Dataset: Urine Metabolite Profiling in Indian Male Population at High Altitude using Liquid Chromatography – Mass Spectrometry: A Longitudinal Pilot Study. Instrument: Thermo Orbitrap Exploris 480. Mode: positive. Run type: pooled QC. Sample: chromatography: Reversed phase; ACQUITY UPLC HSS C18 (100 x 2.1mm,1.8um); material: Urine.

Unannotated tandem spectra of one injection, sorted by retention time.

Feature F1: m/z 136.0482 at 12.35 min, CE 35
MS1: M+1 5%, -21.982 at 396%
136.048 100
55.005 1

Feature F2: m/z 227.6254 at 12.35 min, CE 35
114.066 100
90.977 13
115.070 4

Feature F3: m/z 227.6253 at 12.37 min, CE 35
114.066 100
90.977 15
115.070 4

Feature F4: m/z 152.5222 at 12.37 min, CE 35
124.087 100
110.060 97
136.039 52
95.060 35
107.016 30

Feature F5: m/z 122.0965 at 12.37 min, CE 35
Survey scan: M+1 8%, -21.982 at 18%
122.096 100
82.053 12
42.034 2
58.065 1

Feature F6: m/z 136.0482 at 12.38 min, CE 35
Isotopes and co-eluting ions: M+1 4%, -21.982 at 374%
136.048 100
91.054 1

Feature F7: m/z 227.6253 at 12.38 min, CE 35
114.066 100
90.977 13
115.070 4

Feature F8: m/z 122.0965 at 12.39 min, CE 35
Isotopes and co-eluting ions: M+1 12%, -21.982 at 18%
122.096 100
82.053 12
42.034 2
58.065 1

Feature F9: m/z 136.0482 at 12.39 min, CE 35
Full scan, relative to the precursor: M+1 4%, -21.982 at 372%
136.048 100
61.965 1

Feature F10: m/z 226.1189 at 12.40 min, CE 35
114.066 100
90.977 16
115.070 5

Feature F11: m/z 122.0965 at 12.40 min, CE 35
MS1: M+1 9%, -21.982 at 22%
122.096 100
82.053 5
42.034 1
58.065 1

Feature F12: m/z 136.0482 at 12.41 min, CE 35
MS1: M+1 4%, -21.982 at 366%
136.048 100
91.054 1

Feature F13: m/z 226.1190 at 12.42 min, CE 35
114.066 100
90.977 17
115.070 5

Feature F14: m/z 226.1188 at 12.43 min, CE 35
114.066 100
90.977 16
115.070 4

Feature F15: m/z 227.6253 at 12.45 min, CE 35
114.066 100
90.977 16
115.070 5

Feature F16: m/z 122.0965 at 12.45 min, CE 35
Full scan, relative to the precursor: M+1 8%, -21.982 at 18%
122.096 100
82.053 7
42.034 1
58.065 1
80.948 1

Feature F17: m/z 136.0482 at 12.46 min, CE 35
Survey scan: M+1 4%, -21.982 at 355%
136.048 100
133.105 1

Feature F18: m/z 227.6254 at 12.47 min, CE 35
114.066 100
90.977 17
115.070 5

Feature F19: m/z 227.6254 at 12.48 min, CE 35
114.066 100
90.977 17
115.070 5

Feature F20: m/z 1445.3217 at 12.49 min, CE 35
285.009 100
359.030 78
355.070 61
299.063 58
281.051 32
286.011 30
225.044 29
287.006 24
221.085 24
599.330 22
863.934 22
1020.713 21
360.031 21
226.238 21
183.076 20
243.005 20
484.283 18

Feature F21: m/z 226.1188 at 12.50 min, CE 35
114.066 100
90.977 17
115.070 4

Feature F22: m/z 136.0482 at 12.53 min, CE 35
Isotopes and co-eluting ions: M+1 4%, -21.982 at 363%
136.048 100
58.910 1

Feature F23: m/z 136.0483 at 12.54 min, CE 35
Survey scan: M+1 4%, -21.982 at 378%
136.048 100
41.965 1

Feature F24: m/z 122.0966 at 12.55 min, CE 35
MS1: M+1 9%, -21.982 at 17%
122.096 100
82.053 4
58.065 1
42.034 1
80.948 1

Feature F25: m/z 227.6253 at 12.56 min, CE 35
114.066 100
90.977 18
115.070 4

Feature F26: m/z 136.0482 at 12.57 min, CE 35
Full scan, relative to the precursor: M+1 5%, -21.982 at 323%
136.048 100
116.839 1

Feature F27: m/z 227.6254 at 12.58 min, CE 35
114.066 100
90.977 19
115.070 4

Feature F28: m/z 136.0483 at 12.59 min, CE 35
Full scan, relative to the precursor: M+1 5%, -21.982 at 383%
136.048 100
134.037 1

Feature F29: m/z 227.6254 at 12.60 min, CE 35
114.066 100
90.977 19
115.070 4

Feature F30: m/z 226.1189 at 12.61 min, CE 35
114.066 100
90.977 18
115.070 5

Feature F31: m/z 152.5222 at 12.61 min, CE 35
110.060 100
124.087 95
136.040 39
95.060 34

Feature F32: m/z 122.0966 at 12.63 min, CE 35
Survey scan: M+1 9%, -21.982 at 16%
122.096 100
82.053 10
42.034 2
58.065 1
80.948 1

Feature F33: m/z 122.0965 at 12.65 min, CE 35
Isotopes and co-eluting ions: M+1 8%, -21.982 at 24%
122.096 100
82.053 11
42.034 2
58.065 1
80.948 1

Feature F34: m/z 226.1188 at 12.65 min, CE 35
114.066 100
90.977 18
115.070 5

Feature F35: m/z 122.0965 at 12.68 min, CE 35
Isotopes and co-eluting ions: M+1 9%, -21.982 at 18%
122.096 100
82.053 7
42.034 1
58.065 1
80.948 1

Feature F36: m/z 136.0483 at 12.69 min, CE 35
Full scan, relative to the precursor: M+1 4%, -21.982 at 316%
136.048 100
77.081 1

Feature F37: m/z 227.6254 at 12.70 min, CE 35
114.066 100
90.977 19
115.070 5

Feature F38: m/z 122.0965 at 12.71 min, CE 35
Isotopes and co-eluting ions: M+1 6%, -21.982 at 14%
122.096 100
82.053 6
58.065 1
42.034 1

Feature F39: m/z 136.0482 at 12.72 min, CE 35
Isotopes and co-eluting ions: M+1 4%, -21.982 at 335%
136.048 100
91.054 1

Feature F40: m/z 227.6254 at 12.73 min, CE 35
114.066 100
90.977 20
115.070 4

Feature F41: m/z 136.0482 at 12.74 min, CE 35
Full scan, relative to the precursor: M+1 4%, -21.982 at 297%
136.048 100
95.968 1

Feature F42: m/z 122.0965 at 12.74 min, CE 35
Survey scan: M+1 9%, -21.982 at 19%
122.096 100
82.053 6
42.034 1
58.065 1
80.948 1

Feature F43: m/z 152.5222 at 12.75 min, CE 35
110.060 100
124.087 80
136.040 54
95.060 36

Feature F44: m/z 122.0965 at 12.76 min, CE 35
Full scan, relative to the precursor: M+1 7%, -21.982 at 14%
122.096 100
82.053 8
42.034 1
58.065 1
80.948 1

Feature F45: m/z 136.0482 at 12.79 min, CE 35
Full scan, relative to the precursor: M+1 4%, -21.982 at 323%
136.048 100
91.054 2

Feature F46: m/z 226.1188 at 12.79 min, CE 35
114.066 100
90.977 25
115.069 4

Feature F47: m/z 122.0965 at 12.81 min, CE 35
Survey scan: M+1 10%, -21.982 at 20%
122.096 100
82.053 7
58.065 1
42.034 1
80.948 1

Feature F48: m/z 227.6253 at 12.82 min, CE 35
114.066 100
90.977 25
115.070 5

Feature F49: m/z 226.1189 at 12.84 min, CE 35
114.066 100
90.977 24
115.070 4

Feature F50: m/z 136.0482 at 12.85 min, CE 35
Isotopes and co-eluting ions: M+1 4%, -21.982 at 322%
136.048 100
91.054 1

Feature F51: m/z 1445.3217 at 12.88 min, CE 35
285.010 100
359.030 70
355.071 53
299.062 48
286.010 45
360.029 42
225.043 41
341.018 39
1435.133 35
677.720 30
572.573 30
167.874 29

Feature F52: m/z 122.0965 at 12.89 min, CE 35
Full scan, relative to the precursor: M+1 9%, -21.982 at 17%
122.096 100
82.053 7
42.034 1
58.065 1
80.948 1

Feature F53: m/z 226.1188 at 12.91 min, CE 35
114.066 100
90.977 24
115.070 5

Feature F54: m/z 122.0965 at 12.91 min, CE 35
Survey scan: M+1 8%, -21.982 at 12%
122.096 100
82.053 6
58.065 1
42.034 1

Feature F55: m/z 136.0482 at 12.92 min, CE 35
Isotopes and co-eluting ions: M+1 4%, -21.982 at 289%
136.048 100
84.101 1

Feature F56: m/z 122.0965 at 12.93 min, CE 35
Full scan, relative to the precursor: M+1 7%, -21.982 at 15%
122.096 100
82.053 9
42.034 2
58.065 1
80.948 1

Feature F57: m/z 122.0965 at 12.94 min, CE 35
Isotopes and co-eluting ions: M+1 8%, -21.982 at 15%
122.096 100
82.053 12
42.034 2
58.065 1
80.948 1

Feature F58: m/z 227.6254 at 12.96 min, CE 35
114.066 100
90.977 29
115.070 4

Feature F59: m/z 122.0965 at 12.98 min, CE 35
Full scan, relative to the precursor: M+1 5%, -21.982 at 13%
122.096 100
82.053 7
42.034 1
58.065 1

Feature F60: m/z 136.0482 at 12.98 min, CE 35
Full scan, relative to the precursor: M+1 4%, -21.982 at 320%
136.048 100
63.887 1

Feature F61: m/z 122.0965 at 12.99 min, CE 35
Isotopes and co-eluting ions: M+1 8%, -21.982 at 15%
122.096 100
82.053 6
58.065 1
42.034 1

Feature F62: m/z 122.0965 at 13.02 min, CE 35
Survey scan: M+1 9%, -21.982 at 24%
122.096 100
82.053 9
42.034 1
58.065 1

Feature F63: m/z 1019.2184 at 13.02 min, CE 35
136.048 100
226.281 37
890.614 37
226.265 33
776.686 32
146.137 31
496.881 31
114.855 30

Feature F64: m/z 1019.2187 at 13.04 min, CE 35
226.368 100
226.385 20
226.396 12
226.340 6
226.410 6
226.328 4
226.422 4
154.162 4
226.510 4
963.367 4
268.531 3
107.407 3
372.376 3
184.516 3
113.376 3
109.337 3

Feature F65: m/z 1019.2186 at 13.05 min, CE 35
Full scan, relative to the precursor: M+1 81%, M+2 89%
449.047 100
116.071 97
310.070 96
408.270 94
482.759 93
429.829 84

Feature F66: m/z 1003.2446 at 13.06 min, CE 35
1003.244 100
359.029 3
287.008 3
355.072 2
357.069 2
285.010 2
360.029 2
342.021 2
138.966 2
549.413 2
747.722 2
280.353 2
309.167 2

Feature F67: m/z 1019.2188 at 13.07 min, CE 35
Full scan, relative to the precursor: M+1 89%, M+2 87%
136.048 100
179.012 57
729.805 57
689.909 53
200.877 52
862.501 52
217.909 51
530.103 48
213.962 48
161.975 47

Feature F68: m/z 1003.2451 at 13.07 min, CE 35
418.705 100
587.751 88
418.206 87
612.312 85
973.929 84
642.925 83
159.206 81

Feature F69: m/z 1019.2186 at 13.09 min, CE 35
492.316 100
941.144 93
257.072 86
141.016 83

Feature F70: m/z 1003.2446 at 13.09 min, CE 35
1003.244 100
358.069 4
260.132 3
343.014 2
665.646 2
858.709 2
114.142 2
302.304 2

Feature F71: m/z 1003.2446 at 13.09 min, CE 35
672.713 100
673.044 98
448.432 98
276.692 96
720.263 94
431.326 91
302.873 90
392.424 89

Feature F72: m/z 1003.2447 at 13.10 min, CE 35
226.377 100
226.360 41
226.350 15
111.584 10
111.695 9
226.404 8
226.335 7
226.322 6
226.429 5
226.310 5
301.059 5
226.416 4
161.308 4
520.222 4
582.764 4
226.455 4
178.412 4
179.579 4

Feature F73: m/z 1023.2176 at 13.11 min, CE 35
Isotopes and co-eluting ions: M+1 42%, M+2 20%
871.391 100
175.942 94
493.182 92
460.242 85
348.926 83
474.458 81
112.003 80

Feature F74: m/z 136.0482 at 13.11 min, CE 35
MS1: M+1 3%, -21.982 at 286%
136.048 100
72.017 1
